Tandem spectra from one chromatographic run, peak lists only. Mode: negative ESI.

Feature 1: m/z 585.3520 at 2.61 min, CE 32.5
m/z 61.987 ... 100 | 92.098 ... 11 | 283.263 ... 13 | 284.268 ... 27 | 285.269 ... 11 | 286.274 ... 12 | 511.351 ... 8

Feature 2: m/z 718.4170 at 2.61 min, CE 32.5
m/z 61.987 ... 100 | 92.100 ... 2

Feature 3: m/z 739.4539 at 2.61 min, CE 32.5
m/z 83.024 ... 100 | 92.099 ... 5 | 146.943 ... 2 | 287.836 ... 2 | 332.205 ... 1 | 411.407 ... 2 | 449.955 ... 1 | 630.638 ... 2

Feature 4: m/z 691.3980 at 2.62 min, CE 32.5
m/z 56.020 ... 21 | 59.012 ... 90 | 60.919 ... 23 | 92.100 ... 24 | 182.836 ... 24 | 222.203 ... 23 | 259.169 ... 22 | 277.181 ... 90 | 283.037 ... 24 | 347.223 ... 46 | 352.695 ... 26 | 437.253 ... 54 | 655.425 ... 100

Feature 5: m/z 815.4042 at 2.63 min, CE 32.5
m/z 79.016 ... 11 | 93.016 ... 10 | 100.932 ... 19 | 115.919 ... 100 | 158.975 ... 36 | 168.097 ... 10 | 212.960 ... 10 | 289.870 ... 12 | 622.511 ... 14

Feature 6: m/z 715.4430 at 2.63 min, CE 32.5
m/z 92.102 ... 100 | 130.010 ... 48 | 187.983 ... 52 | 318.801 ... 49 | 388.675 ... 50 | 419.411 ... 48 | 433.502 ... 47 | 609.443 ... 49

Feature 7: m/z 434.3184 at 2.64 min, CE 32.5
m/z 111.853 ... 11 | 145.052 ... 11 | 172.057 ... 11 | 392.720 ... 10 | 434.319 ... 100

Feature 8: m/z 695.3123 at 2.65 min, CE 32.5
m/z 51.541 ... 35 | 58.679 ... 34 | 58.812 ... 40 | 59.012 ... 100 | 70.712 ... 36 | 85.483 ... 37 | 97.077 ... 41 | 104.107 ... 39 | 136.648 ... 39 | 141.347 ... 41 | 142.537 ... 40 | 211.445 ... 48

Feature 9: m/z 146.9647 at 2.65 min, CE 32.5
m/z 61.987 ... 100 | 92.102 ... 1

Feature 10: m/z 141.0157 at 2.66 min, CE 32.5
m/z 59.012 ... 100

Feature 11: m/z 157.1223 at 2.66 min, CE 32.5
m/z 54.014 ... 2 | 56.042 ... 2 | 57.033 ... 2 | 59.012 ... 19 | 92.102 ... 3 | 98.938 ... 14 | 113.096 ... 4 | 113.925 ... 39 | 114.933 ... 4 | 139.075 ... 4 | 157.122 ... 100

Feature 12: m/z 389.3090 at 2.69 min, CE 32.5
m/z 50.192 ... 2 | 55.798 ... 2 | 59.012 ... 100 | 65.242 ... 2 | 68.328 ... 2 | 72.534 ... 2 | 77.265 ... 2 | 92.101 ... 3 | 117.251 ... 2 | 194.821 ... 2 | 223.567 ... 2

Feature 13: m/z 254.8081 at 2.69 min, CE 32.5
m/z 53.968 ... 74 | 67.107 ... 76 | 94.474 ... 81 | 98.573 ... 82 | 111.458 ... 82 | 122.582 ... 100 | 187.431 ... 91

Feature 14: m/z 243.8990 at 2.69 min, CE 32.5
m/z 61.987 ... 100 | 64.948 ... 1 | 92.098 ... 2 | 92.103 ... 3 | 103.073 ... 1 | 115.919 ... 4 | 151.913 ... 2 | 197.906 ... 32 | 243.899 ... 13

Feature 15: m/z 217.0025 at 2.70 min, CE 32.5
m/z 59.012 ... 100 | 61.987 ... 15 | 66.948 ... 2 | 132.981 ... 3 | 170.886 ... 11 | 174.991 ... 37 | 217.003 ... 21

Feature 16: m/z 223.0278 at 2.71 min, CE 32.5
m/z 52.945 ... 3 | 61.987 ... 4 | 74.990 ... 4 | 84.916 ... 3 | 175.062 ... 4 | 223.028 ... 100

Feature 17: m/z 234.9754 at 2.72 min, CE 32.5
m/z 59.012 ... 100 | 64.969 ... 2 | 131.971 ... 4 | 145.841 ... 2 | 148.938 ... 3 | 186.864 ... 2 | 207.952 ... 6

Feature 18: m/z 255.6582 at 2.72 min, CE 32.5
m/z 72.928 ... 98 | 116.875 ... 100 | 198.247 ... 98

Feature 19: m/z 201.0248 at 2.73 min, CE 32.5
m/z 59.012 ... 100 | 68.884 ... 1 | 72.077 ... 1 | 78.907 ... 1 | 83.972 ... 1 | 99.924 ... 5 | 103.003 ... 1 | 157.035 ... 9 | 159.014 ... 3 | 201.025 ... 17

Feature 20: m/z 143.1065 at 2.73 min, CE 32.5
m/z 57.992 ... 2 | 59.012 ... 6 | 64.965 ... 2 | 83.049 ... 2 | 85.003 ... 19 | 88.021 ... 2 | 97.064 ... 3 | 99.054 ... 2 | 99.080 ... 6 | 99.924 ... 4 | 115.919 ... 9 | 125.060 ... 2 | 139.075 ... 2 | 143.107 ... 100

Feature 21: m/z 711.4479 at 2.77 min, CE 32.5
m/z 59.012 ... 50 | 92.101 ... 74 | 277.181 ... 100 | 283.260 ... 41

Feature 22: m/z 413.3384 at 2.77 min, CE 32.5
m/z 59.012 ... 100 | 100.104 ... 9 | 159.128 ... 9 | 301.785 ... 10 | 325.323 ... 20 | 353.320 ... 24 | 353.841 ... 9

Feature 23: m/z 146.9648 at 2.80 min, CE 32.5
m/z 61.987 ... 100

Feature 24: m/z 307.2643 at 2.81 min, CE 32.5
m/z 51.533 ... 6 | 58.433 ... 7 | 79.358 ... 7 | 80.860 ... 8 | 89.395 ... 6 | 276.776 ... 7 | 307.265 ... 100

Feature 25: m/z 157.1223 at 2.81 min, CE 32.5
m/z 57.033 ... 2 | 59.012 ... 9 | 98.938 ... 8 | 113.059 ... 2 | 113.096 ... 4 | 113.925 ... 27 | 139.075 ... 2 | 142.872 ... 1 | 157.122 ... 100

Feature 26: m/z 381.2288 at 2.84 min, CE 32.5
m/z 92.098 ... 5 | 92.104 ... 4 | 311.113 ... 4 | 311.150 ... 78 | 381.229 ... 100

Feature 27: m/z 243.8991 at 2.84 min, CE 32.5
m/z 61.987 ... 100 | 115.919 ... 3 | 119.923 ... 1 | 179.958 ... 1 | 197.906 ... 30 | 243.899 ... 13

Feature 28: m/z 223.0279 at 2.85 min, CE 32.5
m/z 59.012 ... 6 | 60.911 ... 3 | 61.987 ... 6 | 74.989 ... 4 | 92.101 ... 4 | 121.052 ... 3 | 159.009 ... 3 | 159.061 ... 3 | 179.134 ... 3 | 206.995 ... 3 | 223.028 ... 100

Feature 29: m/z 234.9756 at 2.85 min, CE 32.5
m/z 59.012 ... 100 | 62.081 ... 1 | 66.916 ... 1 | 93.046 ... 2 | 139.999 ... 2 | 148.938 ... 3 | 190.985 ... 2 | 207.952 ... 7 | 234.975 ... 3

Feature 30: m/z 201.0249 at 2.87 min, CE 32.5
m/z 53.014 ... 1 | 59.012 ... 100 | 87.007 ... 2 | 99.924 ... 6 | 157.035 ... 7 | 159.014 ... 4 | 201.025 ... 18

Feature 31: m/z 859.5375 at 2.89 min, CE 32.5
m/z 92.097 ... 39 | 92.103 ... 54 | 196.088 ... 23 | 205.159 ... 36 | 221.117 ... 88 | 277.180 ... 100 | 334.417 ... 24 | 551.341 ... 62 | 859.536 ... 35

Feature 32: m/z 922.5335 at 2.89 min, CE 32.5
m/z 139.970 ... 75 | 228.007 ... 78 | 243.266 ... 78 | 268.154 ... 99 | 283.147 ... 73 | 538.483 ... 86 | 605.010 ... 100 | 656.731 ... 83 | 677.985 ... 86

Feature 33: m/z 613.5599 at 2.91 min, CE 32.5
m/z 61.987 ... 4 | 92.098 ... 10 | 92.103 ... 5 | 186.200 ... 5 | 283.264 ... 100 | 576.747 ... 5

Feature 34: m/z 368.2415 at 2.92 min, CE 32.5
m/z 57.984 ... 5 | 61.987 ... 100 | 66.970 ... 5 | 72.102 ... 5 | 75.995 ... 5 | 190.238 ... 6 | 267.903 ... 6 | 357.247 ... 6

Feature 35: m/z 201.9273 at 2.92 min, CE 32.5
m/z 51.967 ... 7 | 59.012 ... 100 | 60.016 ... 12 | 61.987 ... 13 | 104.039 ... 9 | 116.927 ... 18 | 128.047 ... 9 | 158.037 ... 11

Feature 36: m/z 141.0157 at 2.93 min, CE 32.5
m/z 59.012 ... 100

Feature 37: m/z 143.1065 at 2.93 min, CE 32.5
m/z 57.033 ... 3 | 59.012 ... 7 | 65.098 ... 2 | 71.048 ... 2 | 80.941 ... 2 | 83.049 ... 2 | 85.003 ... 22 | 99.080 ... 5 | 99.924 ... 4 | 115.919 ... 5 | 121.013 ... 2 | 125.060 ... 3 | 143.107 ... 100

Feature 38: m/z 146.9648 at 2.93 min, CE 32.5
m/z 61.987 ... 100 | 92.099 ... 1 | 92.104 ... 1

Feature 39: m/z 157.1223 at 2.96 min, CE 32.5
m/z 53.916 ... 2 | 57.033 ... 2 | 59.012 ... 17 | 95.049 ... 2 | 98.938 ... 14 | 112.954 ... 3 | 113.059 ... 3 | 113.096 ... 6 | 113.925 ... 49 | 114.932 ... 3 | 116.972 ... 3 | 117.849 ... 2 | 157.122 ... 100

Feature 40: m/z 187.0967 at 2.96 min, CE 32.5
m/z 53.002 ... 1 | 57.033 ... 3 | 83.049 ... 1 | 96.911 ... 1 | 97.064 ... 8 | 123.080 ... 3 | 125.096 ... 100 | 143.106 ... 2 | 169.086 ... 2 | 187.097 ... 48

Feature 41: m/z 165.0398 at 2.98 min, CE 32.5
m/z 74.989 ... 8 | 91.021 ... 3 | 92.102 ... 3 | 93.000 ... 3 | 121.028 ... 1 | 149.008 ... 100 | 165.040 ... 16

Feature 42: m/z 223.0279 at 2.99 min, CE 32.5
m/z 50.916 ... 2 | 74.989 ... 4 | 206.996 ... 3 | 223.028 ... 100

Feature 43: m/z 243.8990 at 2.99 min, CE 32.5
m/z 59.988 ... 2 | 61.987 ... 100 | 92.101 ... 13 | 115.920 ... 5 | 149.001 ... 2 | 197.906 ... 36 | 231.097 ... 2 | 243.899 ... 16

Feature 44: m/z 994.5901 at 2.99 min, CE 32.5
m/z 91.057 ... 84 | 196.087 ... 88 | 247.155 ... 90 | 265.016 ... 83 | 470.248 ... 100 | 594.978 ... 96

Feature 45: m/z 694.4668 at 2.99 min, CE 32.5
m/z 58.055 ... 9 | 59.013 ... 13 | 68.901 ... 10 | 116.902 ... 11 | 129.091 ... 100 | 176.884 ... 11 | 283.037 ... 16 | 283.066 ... 12 | 283.264 ... 29 | 488.184 ... 11

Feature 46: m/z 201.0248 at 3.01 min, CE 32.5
m/z 59.012 ... 100 | 92.100 ... 2 | 99.924 ... 4 | 122.831 ... 1 | 125.096 ... 2 | 128.880 ... 2 | 157.034 ... 6 | 159.014 ... 4 | 187.832 ... 2 | 201.025 ... 14

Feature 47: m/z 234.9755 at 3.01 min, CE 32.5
m/z 51.959 ... 1 | 54.084 ... 2 | 59.012 ... 100 | 65.034 ... 1 | 106.927 ... 2 | 148.938 ... 2 | 154.132 ... 2 | 182.787 ... 2 | 193.954 ... 2 | 207.952 ... 4

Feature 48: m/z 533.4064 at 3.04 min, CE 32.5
m/z 59.012 ... 100 | 92.096 ... 26 | 92.102 ... 56 | 175.076 ... 18 | 457.354 ... 25 | 473.385 ... 73 | 490.843 ... 23

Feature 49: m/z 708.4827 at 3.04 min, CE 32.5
m/z 56.983 ... 2 | 59.012 ... 16 | 139.121 ... 3 | 143.107 ... 100 | 144.877 ... 3 | 147.108 ... 3 | 168.043 ... 5 | 224.070 ... 4 | 231.040 ... 3 | 271.917 ... 3 | 283.264 ... 44 | 634.448 ... 4 | 687.546 ... 3

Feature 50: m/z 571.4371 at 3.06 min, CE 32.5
m/z 77.109 ... 8 | 86.986 ... 8 | 92.099 ... 35 | 125.096 ... 82 | 179.009 ... 9 | 187.097 ... 100 | 335.385 ... 8 | 571.434 ... 12

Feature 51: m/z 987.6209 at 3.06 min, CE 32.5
m/z 83.012 ... 56 | 92.098 ... 75 | 92.103 ... 100 | 168.999 ... 47 | 185.915 ... 45 | 935.286 ... 54

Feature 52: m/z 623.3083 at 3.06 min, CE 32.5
m/z 59.487 ... 24 | 94.316 ... 18 | 149.756 ... 21 | 623.305 ... 100

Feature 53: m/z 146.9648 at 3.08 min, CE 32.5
m/z 61.987 ... 100 | 62.038 ... 1 | 92.101 ... 2

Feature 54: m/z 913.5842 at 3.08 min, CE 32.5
m/z 76.949 ... 22 | 132.956 ... 28 | 257.154 ... 100 | 277.180 ... 29 | 350.170 ... 27 | 549.246 ... 31 | 605.386 ... 35 | 656.048 ... 25 | 913.580 ... 94

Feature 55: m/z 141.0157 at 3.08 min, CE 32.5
m/z 59.012 ... 100

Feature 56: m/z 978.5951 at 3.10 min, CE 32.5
m/z 70.970 ... 42 | 79.954 ... 40 | 92.097 ... 90 | 92.104 ... 100 | 478.775 ... 45 | 661.664 ... 49

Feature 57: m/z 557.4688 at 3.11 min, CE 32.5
m/z 50.041 ... 24 | 66.953 ... 28 | 72.884 ... 29 | 89.900 ... 28 | 92.102 ... 61 | 101.071 ... 45 | 202.949 ... 34 | 244.878 ... 31 | 291.038 ... 32 | 297.290 ... 100 | 339.302 ... 77 | 391.851 ... 33 | 557.470 ... 89

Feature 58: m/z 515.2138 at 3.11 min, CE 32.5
m/z 188.854 ... 21 | 209.870 ... 25 | 228.255 ... 26 | 361.083 ... 29 | 515.213 ... 100

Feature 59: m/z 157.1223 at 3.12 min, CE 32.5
m/z 57.033 ... 3 | 59.012 ... 16 | 92.100 ... 10 | 98.938 ... 17 | 113.096 ... 7 | 113.925 ... 46 | 114.933 ... 3 | 157.122 ... 100

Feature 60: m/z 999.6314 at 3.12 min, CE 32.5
m/z 83.024 ... 100 | 92.102 ... 14 | 213.789 ... 13 | 243.028 ... 13 | 466.968 ... 14 | 535.512 ... 15 | 602.076 ... 15 | 754.476 ... 16

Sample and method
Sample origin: Homo sapiens
Acquired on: Thermo Q Exactive Orbitrap
Extract: MeOH:MeCN:H2O (5:3:2)
Method: lipidomics, negative mode
Material: cultured CD34+-derived reticulocytes
Title: Complete absence of GLUT1 does not impair human terminal erythroid differentiation
